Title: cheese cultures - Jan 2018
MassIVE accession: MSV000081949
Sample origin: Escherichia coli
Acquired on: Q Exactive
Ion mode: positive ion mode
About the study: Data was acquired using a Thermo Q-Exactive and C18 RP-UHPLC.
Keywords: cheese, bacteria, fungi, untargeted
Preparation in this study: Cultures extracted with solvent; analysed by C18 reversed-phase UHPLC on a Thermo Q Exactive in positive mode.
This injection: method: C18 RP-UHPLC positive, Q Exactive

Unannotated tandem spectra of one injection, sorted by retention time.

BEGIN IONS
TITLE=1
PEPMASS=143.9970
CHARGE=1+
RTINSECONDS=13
84.9599 999
122.0193 623
120.0237 363
102.9703 184
97.0077 107
79.0181 88
120.9809 63
88.0233 42
102.0131 37
121.9663 34
78.9973 30
END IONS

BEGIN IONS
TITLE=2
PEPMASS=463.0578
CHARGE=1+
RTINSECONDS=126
331.0152 999
361.0275 241
349.0254 180
304.9998 108
332.0196 104
163.0280 98
286.9902 53
224.0586 42
234.9574 37
86.0966 37
323.0109 30
END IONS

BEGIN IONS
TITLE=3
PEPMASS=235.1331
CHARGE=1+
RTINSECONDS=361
71.0858 999
235.1346 707
123.0440 628
179.1068 570
207.1382 552
99.0805 502
151.0753 398
137.0596 375
119.0494 219
91.0543 209
81.0338 206
55.0184 191
81.0703 151
217.1231 139
END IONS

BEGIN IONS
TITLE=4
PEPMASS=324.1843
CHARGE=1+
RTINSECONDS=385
283.1577 999
301.1682 947
319.1794 251
265.1476 145
324.1847 110
284.1613 82
97.0647 50
69.0702 46
302.1710 45
67.0546 36
133.1014 32
306.1737 32
END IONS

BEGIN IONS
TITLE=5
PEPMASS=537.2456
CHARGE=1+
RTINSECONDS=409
537.2435 999
247.1436 118
464.2012 95
62.9821 91
120.0811 90
70.0656 89
507.9624 89
169.9254 85
72.0812 81
244.1318 69
92.9262 67
75.1003 65
END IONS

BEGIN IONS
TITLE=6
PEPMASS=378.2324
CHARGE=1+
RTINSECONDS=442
337.2045 999
319.1940 584
355.2152 509
338.2088 107
337.1678 65
378.2313 61
END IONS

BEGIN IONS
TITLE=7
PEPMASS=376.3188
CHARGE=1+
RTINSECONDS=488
120.0808 999
166.0863 711
376.3194 133
121.0844 43
57.0704 37
167.0897 34
71.0859 31
END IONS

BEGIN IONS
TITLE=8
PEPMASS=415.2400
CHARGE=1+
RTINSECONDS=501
313.2043 999
331.2145 522
295.1937 231
415.2369 94
374.3059 89
314.2092 72
336.2178 72
369.2328 59
304.8512 56
354.2308 51
273.1311 48
77.8957 47
END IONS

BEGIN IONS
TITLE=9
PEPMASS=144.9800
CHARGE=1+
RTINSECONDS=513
121.9662 999
62.9295 174
103.9555 121
144.9822 116
71.0495 77
57.0340 45
END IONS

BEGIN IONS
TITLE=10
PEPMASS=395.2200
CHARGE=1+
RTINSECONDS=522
331.1775 999
189.0055 663
174.9899 657
173.0107 569
349.1882 500
116.9719 374
177.0056 368
313.1668 367
158.9950 336
116.9843 205
203.0212 201
131.0002 200
145.0158 198
181.0522 188
END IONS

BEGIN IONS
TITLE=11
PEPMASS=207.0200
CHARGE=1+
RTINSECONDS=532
115.9641 999
133.9746 338
184.0016 125
156.9907 100
165.9909 74
165.1134 54
116.9726 45
84.9598 37
148.0870 35
END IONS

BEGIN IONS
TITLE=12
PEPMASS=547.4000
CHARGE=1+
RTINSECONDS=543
547.3981 999
273.1877 108
89.0600 76
487.2633 68
221.2718 66
126.9817 61
END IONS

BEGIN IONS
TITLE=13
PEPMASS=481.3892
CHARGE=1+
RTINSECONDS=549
57.0704 999
95.0857 633
71.0859 588
81.0700 505
80.9480 488
109.1014 410
69.0702 345
83.0857 310
97.1013 302
127.1117 281
85.1014 228
99.0806 215
67.0546 207
155.1435 187
END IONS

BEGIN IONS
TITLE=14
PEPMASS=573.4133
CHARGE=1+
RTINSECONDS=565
573.4136 999
178.9020 301
317.2084 120
164.9225 83
62.8972 44
END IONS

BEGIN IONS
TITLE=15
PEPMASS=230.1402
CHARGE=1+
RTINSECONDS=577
230.1420 999
148.0866 233
189.1142 166
149.0827 60
118.9490 51
172.0870 47
165.9630 44
59.0607 33
119.9569 32
END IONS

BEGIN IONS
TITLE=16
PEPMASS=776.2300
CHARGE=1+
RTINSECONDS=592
91.0574 999
299.0614 844
355.0702 710
285.0094 526
73.0471 428
359.0285 426
167.0560 306
223.0641 282
225.0434 244
371.1023 205
356.0706 142
149.0451 114
114.0735 104
281.0516 103
END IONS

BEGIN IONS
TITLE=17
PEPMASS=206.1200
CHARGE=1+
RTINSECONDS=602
115.9642 999
133.9747 341
184.0017 166
156.9909 121
165.9912 92
116.9720 37
END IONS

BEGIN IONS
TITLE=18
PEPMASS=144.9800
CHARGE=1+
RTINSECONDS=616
121.9662 999
62.9294 154
144.9821 128
103.9556 114
120.9650 47
END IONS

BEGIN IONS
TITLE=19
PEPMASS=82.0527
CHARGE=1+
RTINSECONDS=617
54.0344 999
82.0529 449
END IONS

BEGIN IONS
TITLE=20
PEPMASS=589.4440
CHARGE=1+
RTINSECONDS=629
589.4483 999
135.1156 145
81.0700 137
581.5984 121
133.9748 108
66.0260 97
95.0854 94
61.9535 84
END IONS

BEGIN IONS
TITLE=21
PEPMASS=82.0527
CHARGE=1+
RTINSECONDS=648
54.0343 999
82.0527 565
61.0297 114
53.9979 113
END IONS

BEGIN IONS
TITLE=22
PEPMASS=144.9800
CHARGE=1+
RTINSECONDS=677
121.9661 999
62.9294 167
144.9821 132
103.9555 109
END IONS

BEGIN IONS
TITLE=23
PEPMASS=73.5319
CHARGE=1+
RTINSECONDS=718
56.0500 999
57.0340 320
55.0547 152
59.5215 46
57.0703 38
61.2158 32
70.4719 32
71.0297 31
END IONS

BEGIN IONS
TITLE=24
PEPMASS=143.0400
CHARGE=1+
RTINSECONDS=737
120.0236 999
84.9598 710
79.0181 295
97.0076 188
88.0232 132
102.9703 128
102.0131 80
70.0129 64
60.9581 54
120.9808 46
78.9972 41
56.9652 39
118.9674 38
143.0409 35
END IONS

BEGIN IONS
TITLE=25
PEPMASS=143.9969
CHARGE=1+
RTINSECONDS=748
84.9598 999
122.0192 520
120.0236 393
79.0181 253
102.9703 199
88.0232 117
97.0076 109
120.9808 64
70.0129 49
56.9653 41
121.9662 37
102.0130 32
END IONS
